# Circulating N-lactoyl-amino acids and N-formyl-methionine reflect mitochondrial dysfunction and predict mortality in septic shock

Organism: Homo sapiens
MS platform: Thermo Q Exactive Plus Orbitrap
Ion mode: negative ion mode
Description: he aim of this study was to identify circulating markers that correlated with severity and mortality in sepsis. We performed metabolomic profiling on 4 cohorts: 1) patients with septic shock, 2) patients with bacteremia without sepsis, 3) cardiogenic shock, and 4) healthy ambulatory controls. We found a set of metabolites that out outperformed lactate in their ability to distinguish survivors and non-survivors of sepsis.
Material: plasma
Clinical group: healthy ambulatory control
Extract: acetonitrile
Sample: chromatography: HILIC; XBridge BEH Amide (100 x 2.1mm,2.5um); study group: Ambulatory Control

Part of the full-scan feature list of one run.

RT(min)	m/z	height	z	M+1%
2.01	125.036	7.0e4	-	-
2.01	129.031	6.6e4	-	-
2.01	176.072	6.3e4	-	-
2.01	239.093	5.0e4	-	-
2.01	142.087	4.2e4	-	-
2.01	139.004	3.8e4	-	-
2.01	113.097	3.6e4	-	-
2.01	361.105	3.6e4	-	-
2.03	142.917	4.4e5	-	-
2.03	173.046	3.0e5	-	-
2.03	473.261	8.8e4	-	-
2.03	582.341	7.4e4	-	-
2.03	115.081	6.4e4	-	-
2.03	517.287	4.4e4	-	-
2.03	416.022	3.2e4	-	-
2.03	451.307	3.0e4	-	-
2.03	219.051	2.9e4	-	-
2.05	233.067	2.3e5	1	12
2.05	412.985	7.8e4	-	-
2.05	410.987	7.2e4	-	-
2.05	115.037	4.7e4	-	-
2.05	163.051	4.4e4	-	-
2.05	353.018	4.4e4	-	-
2.05	165.894	4.3e4	-	-
2.05	351.020	3.9e4	-	-
2.07	176.850	7.5e4	-	-
2.09	151.040	1.8e5	-	-
2.09	179.844	1.7e5	-	-
2.09	181.842	1.7e5	-	-
2.09	127.077	1.5e5	-	-
2.09	169.850	8.2e4	-	-
2.09	254.970	6.3e4	-	-
2.09	303.681	5.1e4	-	-
2.09	211.062	4.4e4	-	-
2.09	190.946	3.9e4	-	-
2.09	241.768	3.3e4	-	-
2.11	115.004	4.7e5	-	-
2.11	337.004	3.7e5	1	20
2.11	160.843	1.7e5	-	-
2.11	127.040	1.6e5	-	-
2.11	331.130	1.2e5	-	-
2.11	411.056	1.1e5	-	-
2.11	218.896	9.7e4	-	-
2.11	162.841	9.0e4	-	-
2.11	222.765	9.0e4	-	-
2.11	224.763	7.6e4	-	-
2.11	177.870	7.4e4	-	-
2.11	529.181	7.0e4	-	-
2.11	224.963	6.3e4	-	-
2.11	531.179	5.9e4	-	-
2.11	252.972	5.5e4	-	-
2.11	216.898	5.0e4	-	-
2.11	226.961	4.3e4	-	-
2.11	371.007	3.5e4	-	-
2.11	189.004	3.4e4	-	-
2.11	118.911	3.3e4	-	-
2.11	415.054	3.0e4	-	-
2.13	182.825	6.4e5	-	-
2.13	184.823	3.5e5	-	-
2.13	180.827	3.3e5	-	-
2.13	71.014	1.5e5	-	-
2.13	147.045	1.2e5	-	-
2.13	413.054	1.0e5	-	-
2.13	80.893	9.5e4	-	-
2.13	158.845	8.7e4	-	-
2.13	602.287	7.5e4	-	-
2.13	228.954	7.0e4	-	-
2.13	226.956	6.6e4	-	-
2.13	198.799	6.0e4	-	-
2.13	192.944	5.1e4	-	-
2.13	167.852	4.9e4	-	-
2.13	189.982	4.5e4	-	-
2.13	162.920	4.4e4	-	-
2.13	220.894	4.1e4	-	-
2.13	417.052	3.9e4	-	-
2.13	622.252	3.7e4	-	-
2.13	196.801	3.4e4	-	-
2.13	317.099	3.1e4	-	-
2.13	157.062	3.1e4	-	-
2.15	72.993	6.2e5	-	-
2.15	574.252	5.7e5	1	26
2.15	97.041	3.2e5	-	-
2.15	114.986	1.7e5	-	-
2.15	122.033	1.3e5	-	-
2.15	604.282	1.1e5	1	26
2.15	305.187	5.6e4	-	-
2.15	336.009	5.1e4	-	-
2.15	120.909	3.8e4	-	-
2.15	627.350	3.3e4	-	-
2.15	443.028	3.1e4	-	-
2.15	245.764	3.1e4	-	-
2.17	100.004	4.3e5	-	-
2.17	598.252	1.7e5	1	31
2.17	600.269	8.6e4	1	33
2.17	147.066	5.0e4	-	-
2.17	160.922	4.3e4	-	-
2.17	861.549	4.1e4	-	-
2.17	678.157	3.8e4	-	-
2.17	220.767	3.8e4	-	-
2.17	175.872	3.5e4	-	-
